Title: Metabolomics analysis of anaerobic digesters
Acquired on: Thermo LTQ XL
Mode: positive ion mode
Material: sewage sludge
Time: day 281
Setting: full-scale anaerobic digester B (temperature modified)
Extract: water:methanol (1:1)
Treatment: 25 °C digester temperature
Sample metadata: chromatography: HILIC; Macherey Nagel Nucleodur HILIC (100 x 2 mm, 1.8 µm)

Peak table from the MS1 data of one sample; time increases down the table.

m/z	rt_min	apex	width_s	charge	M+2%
220.137	9.51	9.6e3	12	-	-
267.172	9.51	8.5e3	6	-	-
287.036	9.53	4.8e4	17	-	-
201.026	9.53	3.4e4	38	1	-
348.053	9.53	2.1e4	8	-	-
330.042	9.53	1.8e4	30	-	-
423.163	9.53	1.7e4	14	-	-
104.107	9.53	1.4e4	63	-	-
324.061	9.53	9.1e3	6	-	-
140.001	9.54	1.8e5	30	-	-
158.996	9.54	7.7e4	28	-	-
304.063	9.54	1.8e4	14	-	-
430.266	9.56	9.9e3	15	-	-
286.106	9.57	2.4e4	24	-	-
354.941	9.57	1.5e4	15	-	-
136.940	9.59	2.6e5	48	-	-
196.952	9.59	1.2e5	29	-	-
219.133	9.59	1.2e5	16	-	-
325.072	9.59	6.1e4	26	-	-
309.098	9.59	1.5e4	15	-	-
204.143	9.59	1.2e4	13	-	-
312.131	9.59	1.0e4	14	-	-
183.047	9.59	9.4e3	9	-	-
124.087	9.59	8.3e3	13	-	-
64.015	9.60	3.3e5	12	-	-
120.966	9.60	7.9e4	53	-	-
219.017	9.60	6.8e4	37	-	-
218.033	9.60	3.6e4	57	-	-
268.103	9.60	2.5e4	40	-	-
286.123	9.60	2.2e4	21	-	-
398.001	9.60	1.2e4	33	-	-
567.328	9.60	1.2e4	64	-	-
237.979	9.60	9.0e3	12	-	-
220.075	9.62	9.9e3	19	-	-
145.108	9.63	4.7e4	5	-	-
81.987	9.63	4.5e4	33	-	-
463.302	9.63	1.1e4	38	-	-
391.284	9.63	9.5e3	17	-	-
364.284	9.65	7.6e4	9	1	-
430.302	9.65	5.0e4	12	1	-
384.081	9.66	2.5e4	46	-	-
410.205	9.66	2.3e4	6	-	-
150.094	9.66	1.0e4	12	-	-
253.118	9.66	9.6e3	8	-	-
158.984	9.68	1.2e4	14	-	-
98.975	9.68	1.1e4	13	-	-
406.202	9.68	8.5e3	7	-	-
274.175	9.69	3.2e4	18	-	-
146.093	9.69	2.1e4	9	-	-
260.044	9.69	1.9e4	27	-	-
289.112	9.69	1.8e4	7	-	-
394.230	9.69	1.2e4	21	-	-
507.328	9.69	8.6e3	11	-	-
214.083	9.69	8.4e3	10	-	-
306.263	9.69	8.1e3	31	-	-
203.139	9.71	2.1e5	12	-	-
419.276	9.71	1.4e4	17	-	-
372.249	9.71	9.9e3	11	-	-
164.120	9.71	8.7e3	14	-	-
192.141	9.72	7.6e4	63	-	-
326.067	9.72	4.5e4	28	-	-
362.268	9.72	2.3e4	10	-	-
60.063	9.72	1.9e4	13	-	-
571.219	9.72	1.0e4	13	-	-
204.015	9.73	1.4e4	12	-	-
269.100	9.73	1.1e4	7	-	-
290.170	9.75	2.3e4	22	-	-
105.042	9.75	1.4e4	35	-	-
260.160	9.76	5.4e4	21	-	-
349.084	9.76	3.9e4	17	-	-
334.054	9.76	2.4e4	18	-	-
309.098	9.76	2.2e4	11	-	-
511.214	9.76	1.3e4	11	-	-
221.095	9.76	1.3e4	12	-	-
361.208	9.76	1.3e4	25	-	-
467.188	9.76	1.2e4	20	-	-
81.044	9.76	9.5e3	8	-	-
303.202	9.76	9.3e3	4	-	-
72.080	9.78	2.4e4	12	-	-
345.170	9.78	1.5e4	11	-	-
286.098	9.78	1.3e4	25	-	-
207.159	9.78	9.6e3	15	-	-
182.031	9.78	9.2e3	38	-	-
304.186	9.79	1.8e4	25	-	-
276.155	9.79	1.5e4	16	-	-
77.071	9.79	1.1e4	26	-	-
241.049	9.79	9.6e3	41	-	-
88.075	9.81	1.1e5	54	-	-
480.280	9.81	1.1e4	7	-	-
60.044	9.82	3.3e5	7	-	-
332.058	9.82	3.0e5	17	1	-
325.073	9.82	6.9e4	18	-	-
354.039	9.82	1.3e4	17	-	-
307.043	9.82	8.4e3	21	-	-
189.123	9.84	8.7e4	15	1	-
322.073	9.84	6.2e4	20	-	-
286.120	9.84	4.6e4	16	-	-
286.107	9.84	4.1e4	21	-	-
324.061	9.84	1.2e4	15	-	-
117.113	9.84	1.0e4	19	-	-
327.028	9.84	8.1e3	11	-	-
316.063	9.85	2.9e4	12	-	-
331.197	9.85	1.2e4	19	-	-
176.139	9.87	2.3e5	7	-	-
165.109	9.87	1.7e5	24	-	-
212.086	9.87	2.1e4	46	-	-
305.047	9.88	9.3e4	21	-	-
298.116	9.88	1.2e4	16	-	-
183.047	9.88	9.8e3	11	-	-
123.091	9.90	1.8e5	5	-	-
370.013	9.90	3.5e4	18	-	-
343.003	9.90	2.1e4	16	-	-
146.094	9.90	1.2e4	7	-	-
199.180	9.90	1.2e4	16	-	-
150.094	9.90	1.1e4	18	-	-
266.157	9.90	1.1e4	12	-	-
593.200	9.90	9.7e3	26	-	-
314.047	9.90	8.8e3	4	-	-
156.042	9.91	1.6e4	12	-	-
299.036	9.91	1.4e4	10	-	-
310.091	9.91	1.4e4	21	-	-
222.152	9.91	1.1e4	22	-	-
65.019	9.91	9.1e3	10	-	-
324.076	9.93	1.2e4	11	-	-
164.119	9.93	1.2e4	12	-	-
347.192	9.93	1.0e4	9	-	-
306.050	9.93	9.2e3	17	-	-
232.129	9.93	8.2e3	5	-	-
288.117	9.94	3.3e4	21	-	-
246.144	9.94	2.7e4	10	-	-
306.166	9.94	1.7e4	5	-	-
222.005	9.94	1.3e4	29	-	-
306.263	9.94	1.2e4	17	-	-
98.975	9.94	1.1e4	6	-	-
308.095	9.96	2.1e5	38	1	-
123.091	9.96	1.9e5	6	-	-
219.017	9.96	6.5e4	18	-	-
224.069	9.96	4.9e4	15	-	-
326.068	9.96	4.9e4	12	-	-
162.112	9.96	1.5e4	8	-	-
112.896	9.96	1.1e4	4	-	-
164.140	9.96	8.9e3	37	-	-
165.109	9.97	1.6e5	6	1	8
197.059	9.97	3.8e4	10	-	-
205.118	9.97	1.6e4	16	-	-
620.398	9.97	1.0e4	5	-	-
305.087	9.97	9.1e3	10	-	-
202.155	9.99	5.4e4	5	-	-
609.175	9.99	1.9e4	18	-	-
274.274	9.99	1.4e4	7	-	-
164.079	9.99	1.0e4	36	-	-
656.471	9.99	9.6e3	4	-	-
263.178	10.00	1.0e5	4	-	-
281.189	10.00	6.6e4	4	-	-
247.057	10.00	6.1e4	9	-	-
178.125	10.00	3.4e4	29	-	-
246.206	10.00	3.2e4	21	-	-
289.194	10.00	1.5e4	4	-	-
286.099	10.00	1.3e4	8	-	-
144.101	10.02	2.1e5	6	-	-
449.216	10.02	6.0e4	4	-	-
274.176	10.02	1.0e4	11	-	-
146.099	10.02	1.0e4	18	-	-
570.163	10.03	4.1e4	29	-	-
330.151	10.03	3.1e4	7	-	-
342.027	10.03	3.1e4	5	-	-
382.041	10.03	2.6e4	8	-	-
343.020	10.03	2.2e4	6	-	-
222.112	10.03	1.5e4	4	-	-
242.087	10.05	1.8e4	22	-	-
401.036	10.05	1.4e4	9	-	-
303.057	10.06	1.2e5	11	-	-
320.106	10.06	3.1e4	6	-	-
286.126	10.06	1.8e4	24	-	-
56.049	10.06	1.0e4	11	-	-
303.060	10.08	1.8e5	14	-	-
320.085	10.08	7.1e4	7	-	-
305.055	10.08	2.0e4	13	-	-
320.118	10.08	1.6e4	11	-	-
115.086	10.08	1.0e4	17	-	-
320.080	10.09	3.7e4	12	-	-
370.295	10.09	2.3e4	24	-	-
269.099	10.09	1.4e4	18	-	-
304.063	10.11	7.2e4	11	-	-
321.090	10.11	4.1e4	14	-	-
268.098	10.11	3.6e4	6	-	-
279.159	10.11	1.7e4	35	-	-
82.096	10.11	1.2e4	11	-	-
304.296	10.11	9.4e3	7	-	-
605.127	10.12	3.3e5	11	1	17
307.059	10.12	2.8e4	8	-	-
502.373	10.12	2.1e4	21	-	-
630.668	10.12	2.0e4	6	1	-
362.104	10.12	1.5e4	18	-	-
303.044	10.13	3.8e4	11	-	-
303.093	10.13	3.6e4	11	-	-
303.298	10.13	8.8e3	7	-	-
303.073	10.15	1.8e5	17	-	-
361.121	10.15	1.7e4	17	-	-
622.655	10.15	1.3e4	8	-	-
